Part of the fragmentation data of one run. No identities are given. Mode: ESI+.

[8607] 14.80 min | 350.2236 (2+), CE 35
++++ [>60%]: 72.0814
+++ [25-60%]: 62.5653, 65.1092, 67.7717, 70.0657, 70.7322, 84.0813, 90.1954, 129.1025, 149.1116, 187.1078, 201.2079, 206.6169, 225.1653, 280.1656, 282.6793, 291.6842, 300.6900, 339.2390, 341.2180, 350.2241, 356.2655, 467.3340, 611.5592, 693.9446
++ [5-25%]: 62.8860, 87.6234, 206.6267

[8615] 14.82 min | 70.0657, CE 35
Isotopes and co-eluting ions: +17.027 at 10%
++++ [>60%]: 70.0658
+ [<5%]: 68.0502

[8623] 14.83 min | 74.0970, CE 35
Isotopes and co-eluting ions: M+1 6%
++++ [>60%]: 74.0971
++ [5-25%]: 56.0503
+ [<5%]: 65.4931, 65.5176, 68.0188, 68.0803

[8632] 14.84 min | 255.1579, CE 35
++++ [>60%]: 195.1128
+++ [25-60%]: 194.1288
++ [5-25%]: 167.1179, 196.1164, 237.1345
+ [<5%]: 98.0604, 125.0710, 166.1339, 168.1213, 220.1082

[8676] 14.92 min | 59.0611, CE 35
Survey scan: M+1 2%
++++ [>60%]: 59.0611

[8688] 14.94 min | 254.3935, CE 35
++++ [>60%]: 195.1127
+++ [25-60%]: 194.1288
++ [5-25%]: 167.1179, 196.1164, 237.1345
+ [<5%]: 125.0711, 166.1337, 220.1079

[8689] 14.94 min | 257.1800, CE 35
++++ [>60%]: 197.1282
+++ [25-60%]: 169.1334
++ [5-25%]: 98.0604, 170.1369, 196.1164, 196.1351, 197.1185, 198.1212, 198.1321, 212.0950, 239.1502, 257.1813
+ [<5%]: 60.0564, 70.0658, 84.0815, 127.0869, 129.1025, 152.1073, 168.1214, 168.1495, 194.1289, 196.1447, 239.1385, 240.1546

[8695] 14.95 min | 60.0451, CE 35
++++ [>60%]: 59.0611
++ [5-25%]: 60.0451, 60.0564
+ [<5%]: 59.0349, 59.0867, 60.0582, 60.0645, 60.0814

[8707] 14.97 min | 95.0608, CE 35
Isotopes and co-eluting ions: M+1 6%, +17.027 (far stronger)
++++ [>60%]: 95.0608
++ [5-25%]: 68.0502
+ [<5%]: 62.9201, 71.8787

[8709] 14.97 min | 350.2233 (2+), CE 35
++++ [>60%]: 72.0814, 300.6890, 350.2228
+++ [25-60%]: 84.0812, 600.3708
++ [5-25%]: 70.0293, 118.0863, 124.0758, 129.1023, 142.0862, 152.0706, 203.7294, 224.6741, 228.1699, 234.1702, 282.6793, 291.6838, 292.1848, 301.1900, 304.8611, 304.8831, 327.2211, 327.7227, 339.2386, 341.2193, 356.2648, 467.3340, 582.3632

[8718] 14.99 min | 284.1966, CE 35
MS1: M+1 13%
++++ [>60%]: 70.0658, 239.1388
+++ [25-60%]: 63.0710, 67.8868, 67.9426, 164.1157, 193.1338, 221.1284

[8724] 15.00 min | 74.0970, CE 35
++++ [>60%]: 74.0971
++ [5-25%]: 56.0503
+ [<5%]: 51.9155, 52.5346, 52.8256, 55.6830, 57.0455, 58.3664, 60.6073, 62.9609, 65.2848, 65.3986, 65.4285, 65.5131, 68.0707, 70.8113, 70.9157

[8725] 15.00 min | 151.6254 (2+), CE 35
++++ [>60%]: 151.6255
+++ [25-60%]: 59.0737
++ [5-25%]: 53.5399, 54.0731, 54.2635, 56.3114, 56.8967, 58.0659, 58.4060, 58.4925, 59.9246, 60.3710, 60.7077, 77.0158, 77.1222, 89.0602, 91.3502, 101.2581, 114.1278, 128.6228, 130.8551, 186.7729, 201.1328

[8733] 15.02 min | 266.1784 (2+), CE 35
++++ [>60%]: 84.0814, 114.6074, 202.1311
+++ [25-60%]: 110.0716, 129.1023, 197.1285, 249.1346, 266.1783, 403.2548
++ [5-25%]: 58.0659, 100.0761, 104.1072, 115.1091, 128.6048, 130.0864, 137.6098, 179.1284, 202.6327, 221.1395, 231.1240, 248.1131, 248.1507, 257.1735, 274.2125, 404.2580
+ [<5%]: 176.1182, 198.1318, 257.6638

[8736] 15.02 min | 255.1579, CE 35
++++ [>60%]: 195.1128
++ [5-25%]: 167.1178, 194.1288, 196.1165, 237.1347
+ [<5%]: 125.0711, 166.1339

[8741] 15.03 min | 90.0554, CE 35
++++ [>60%]: 72.0451, 72.0814
++ [5-25%]: 67.9309, 67.9424

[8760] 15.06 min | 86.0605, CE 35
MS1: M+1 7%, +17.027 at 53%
++++ [>60%]: 86.0606
+++ [25-60%]: 68.0502
++ [5-25%]: 69.0343
+ [<5%]: 52.9436

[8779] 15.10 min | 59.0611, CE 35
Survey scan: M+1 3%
++++ [>60%]: 59.0611

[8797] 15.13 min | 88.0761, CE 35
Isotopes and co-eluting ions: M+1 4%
++++ [>60%]: 88.0762
++ [5-25%]: 70.0659
+ [<5%]: 63.0870, 72.0451, 76.9360

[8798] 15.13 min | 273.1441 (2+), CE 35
++++ [>60%]: 273.1443
+++ [25-60%]: 183.1129
++ [5-25%]: 70.0658, 123.0915, 213.1236, 256.1292
+ [<5%]: 58.1452, 60.4191, 62.5707, 62.7334, 62.7628, 62.7661, 65.1644, 65.1694, 65.2525, 67.8867, 76.8324, 84.0815, 91.7631, 255.1459, 255.9756, 258.1214, 282.9691, 332.4127, 406.5836, 410.9673, 473.4176, 500.9235

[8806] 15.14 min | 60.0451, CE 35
++++ [>60%]: 59.0611
++ [5-25%]: 60.0452, 60.0564
+ [<5%]: 60.0582, 60.0645, 60.0815

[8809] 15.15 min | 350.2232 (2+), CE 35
++++ [>60%]: 72.0815, 300.6894, 350.2234
+++ [25-60%]: 84.0813, 234.1713, 291.6839
++ [5-25%]: 56.1389, 70.0658, 118.0865, 129.1024, 142.0865, 152.0706, 187.1083, 209.0919, 216.6528, 228.1707, 280.1650, 282.6778, 292.1862, 294.2179, 301.1915, 301.6894, 327.2212, 339.2385, 356.2658, 467.3336, 600.3740, 632.2656

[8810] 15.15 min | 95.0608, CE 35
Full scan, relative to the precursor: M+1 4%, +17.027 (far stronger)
++++ [>60%]: 95.0609
++ [5-25%]: 68.0502
+ [<5%]: 52.2958, 54.2480, 60.5792, 62.2267, 65.0004, 75.4607, 79.5986, 89.4246

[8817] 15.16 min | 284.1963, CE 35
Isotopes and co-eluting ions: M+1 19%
++++ [>60%]: 239.1391
+++ [25-60%]: 63.0308, 65.9995, 70.0658, 83.9225, 90.0439, 115.1454, 193.1340, 207.1995, 210.2320, 230.9572

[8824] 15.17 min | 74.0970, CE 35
++++ [>60%]: 74.0971
++ [5-25%]: 56.0503
+ [<5%]: 54.4961, 54.5763, 56.4382, 56.4680, 56.4964, 57.0455, 58.5547, 65.7297, 67.0681

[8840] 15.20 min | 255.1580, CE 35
++++ [>60%]: 195.1127
++ [5-25%]: 167.1179, 194.1287, 196.1164, 237.1345
+ [<5%]: 98.0604, 125.0711, 166.1338, 168.1211

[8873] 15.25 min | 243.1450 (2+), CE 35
++++ [>60%]: 209.0921, 243.1451
+++ [25-60%]: 139.0867, 167.0816, 226.1186
++ [5-25%]: 70.0658, 129.1023, 153.1022, 224.8963
+ [<5%]: 65.1668, 67.7994, 67.9255, 70.7057, 84.0812, 127.0869, 128.0819, 175.1189, 181.0969, 183.1127, 184.1081, 198.1124, 198.1233, 208.1069, 210.0958, 214.1293, 234.6375, 304.8754, 329.1926

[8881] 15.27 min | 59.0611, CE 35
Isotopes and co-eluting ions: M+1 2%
++++ [>60%]: 59.0611
+ [<5%]: 59.0352

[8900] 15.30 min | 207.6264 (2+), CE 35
++++ [>60%]: 84.0450, 175.1187, 207.6269, 304.8733
+++ [25-60%]: 70.0658, 84.0815, 86.0605, 89.0600, 129.1023, 143.5975, 149.0602, 179.0932, 204.3782, 225.0430, 286.1880
++ [5-25%]: 50.9679, 65.2200, 65.2619, 67.8705, 70.6961, 87.8151, 158.0921, 163.2510, 214.4731, 229.6543, 296.1161, 311.0401, 399.9436

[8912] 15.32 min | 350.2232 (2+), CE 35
++++ [>60%]: 72.0814, 300.6893
+++ [25-60%]: 84.0813, 350.2230
++ [5-25%]: 62.7376, 62.8220, 65.2432, 65.2608, 65.2693, 65.3608, 70.6919, 76.6027, 87.6534, 118.0863, 129.1024, 145.2847, 152.0709, 205.0555, 209.0919, 216.6519, 228.1704, 234.1707, 291.6834, 301.1900, 308.6267, 327.2210, 339.2396, 356.2652

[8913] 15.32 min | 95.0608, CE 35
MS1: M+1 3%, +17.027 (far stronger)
++++ [>60%]: 95.0608
++ [5-25%]: 68.0501
+ [<5%]: 68.0025, 79.0068

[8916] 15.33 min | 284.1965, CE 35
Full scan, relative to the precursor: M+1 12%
++++ [>60%]: 207.0502, 239.1394
+++ [25-60%]: 76.9646, 84.0813, 156.0454, 182.1319, 229.2262

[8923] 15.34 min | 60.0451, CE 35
++++ [>60%]: 59.0611
++ [5-25%]: 60.0452, 60.0564
+ [<5%]: 60.0582, 60.0645, 60.0815

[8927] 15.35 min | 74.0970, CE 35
++++ [>60%]: 74.0971
++ [5-25%]: 56.0502
+ [<5%]: 55.9090, 57.9626, 58.0163, 60.2066, 60.2267, 60.2445, 60.2791, 60.2819, 60.3130, 62.6542, 62.6858, 64.9554, 65.0214, 65.0418, 65.0620, 65.1957, 67.1629

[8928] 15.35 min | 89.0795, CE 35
++++ [>60%]: 72.0450, 89.0796
+++ [25-60%]: 70.0658, 72.0814
++ [5-25%]: 62.9048

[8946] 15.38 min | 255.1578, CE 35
++++ [>60%]: 195.1127
++ [5-25%]: 167.1178, 194.1288, 196.1163, 237.1344
+ [<5%]: 98.0604, 125.0711, 166.1343

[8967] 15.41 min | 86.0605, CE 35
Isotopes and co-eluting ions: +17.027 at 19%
++++ [>60%]: 86.0605
+++ [25-60%]: 68.0501, 69.0341
++ [5-25%]: 56.0154, 65.0142, 65.0161, 67.9152, 68.0249

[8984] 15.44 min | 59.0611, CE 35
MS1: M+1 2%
++++ [>60%]: 59.0611
+ [<5%]: 59.0872

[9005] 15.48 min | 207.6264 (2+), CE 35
++++ [>60%]: 84.0449, 175.1190, 207.6265
+++ [25-60%]: 70.0659, 84.0813, 129.1024, 286.1877
++ [5-25%]: 52.4876, 58.5407, 60.0564, 65.4153, 68.1909, 77.6641, 92.9394, 95.9999, 101.2872, 102.0554, 112.0874, 116.0709, 143.5973, 149.0598, 149.9635, 158.0927, 195.1134, 199.1138, 225.0435, 303.2148, 313.1984

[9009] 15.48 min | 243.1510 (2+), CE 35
++++ [>60%]: 209.0920, 226.1186
+++ [25-60%]: 139.0864, 167.0817, 224.8970
++ [5-25%]: 52.3360, 54.1673, 59.3309, 60.0565, 62.5436, 62.8909, 62.9148, 70.0658, 72.7472, 73.8762, 91.9733, 92.3336, 112.0872, 128.0816, 129.1024, 172.1165, 175.1189, 183.1125, 183.8068, 234.6354, 348.4940, 350.2960, 454.4741

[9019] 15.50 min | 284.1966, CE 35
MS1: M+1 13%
++++ [>60%]: 239.1389
+++ [25-60%]: 67.9579, 67.9602, 67.9987, 76.9088, 76.9621, 80.8802, 90.8701, 176.8605, 193.1337, 194.2117, 230.7605, 251.2747, 276.2696

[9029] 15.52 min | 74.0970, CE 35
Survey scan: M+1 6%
++++ [>60%]: 74.0971
++ [5-25%]: 56.0503
+ [<5%]: 53.8187, 56.7332, 57.0344, 65.3686

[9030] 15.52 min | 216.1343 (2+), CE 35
++++ [>60%]: 199.1076, 216.1344
++ [5-25%]: 84.0814, 115.0506, 143.0453, 169.0975, 171.1131, 181.0973
+ [<5%]: 54.5746, 60.0564, 60.3805, 60.4648, 62.7245, 65.2075, 65.2832, 70.0660, 70.7300, 74.0972, 76.8394, 78.9654, 80.1508, 126.0912, 129.1025, 139.0865, 186.1243, 206.5291, 263.7814, 304.8730

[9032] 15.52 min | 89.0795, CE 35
++++ [>60%]: 72.0451, 89.0796
+++ [25-60%]: 70.0659, 72.0815

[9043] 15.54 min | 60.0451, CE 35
++++ [>60%]: 59.0611
++ [5-25%]: 60.0451, 60.0564
+ [<5%]: 59.0870, 60.0582, 60.0645, 60.0815

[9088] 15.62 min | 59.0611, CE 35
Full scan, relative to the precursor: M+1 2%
++++ [>60%]: 59.0611
+ [<5%]: 59.0299, 59.0355, 59.0876

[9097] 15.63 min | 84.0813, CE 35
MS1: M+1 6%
++++ [>60%]: 84.0813
++ [5-25%]: 56.0502
+ [<5%]: 55.0550, 67.0549

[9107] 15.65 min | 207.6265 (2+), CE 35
++++ [>60%]: 84.0450, 84.0813, 175.1191, 207.6265
+++ [25-60%]: 129.1026, 286.1879
++ [5-25%]: 65.2902, 70.0658, 70.6228, 70.7578, 73.6023, 102.0554, 108.0370, 112.0873, 143.5973, 149.0598, 178.1024, 179.0925, 195.1122, 225.0425, 237.4907, 266.7783, 268.1407, 285.1678, 286.1515, 304.8730, 323.1280, 411.9382

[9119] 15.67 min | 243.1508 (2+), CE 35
++++ [>60%]: 70.0659, 209.0923, 243.1514
+++ [25-60%]: 60.0563, 139.0866, 167.0817, 175.1192, 204.2021, 226.1182, 304.8792
++ [5-25%]: 65.3265, 65.3286, 65.4396, 67.9958, 68.0834, 70.8319, 70.8626, 76.9130, 79.2265, 106.3544, 112.0873, 121.7088, 150.0184, 152.0761, 213.6267, 234.6373, 342.2110, 388.1829

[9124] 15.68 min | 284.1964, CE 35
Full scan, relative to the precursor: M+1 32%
++++ [>60%]: 76.9078, 84.0814, 110.0715, 136.8266, 151.1083, 208.0279, 239.1379
+++ [25-60%]: 71.9989, 83.0040, 102.0831, 129.1402, 226.1184, 265.1489

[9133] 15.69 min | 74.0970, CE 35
++++ [>60%]: 74.0971
+ [<5%]: 54.6194, 56.0503, 58.2819, 60.5398, 62.8293, 62.8710, 65.9344, 66.1512

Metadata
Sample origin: Bacteroides thetaiotaomicron
MS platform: Thermo Q-Exactive HF
Preparation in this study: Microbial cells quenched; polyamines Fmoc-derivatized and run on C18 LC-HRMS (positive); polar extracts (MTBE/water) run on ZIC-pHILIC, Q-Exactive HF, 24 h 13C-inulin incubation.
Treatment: 13C-labelled inulin tracer
Time: 24 h
Method: HILIC-HRMS
Material: microbial cells
Strain: ATCC 29148
Data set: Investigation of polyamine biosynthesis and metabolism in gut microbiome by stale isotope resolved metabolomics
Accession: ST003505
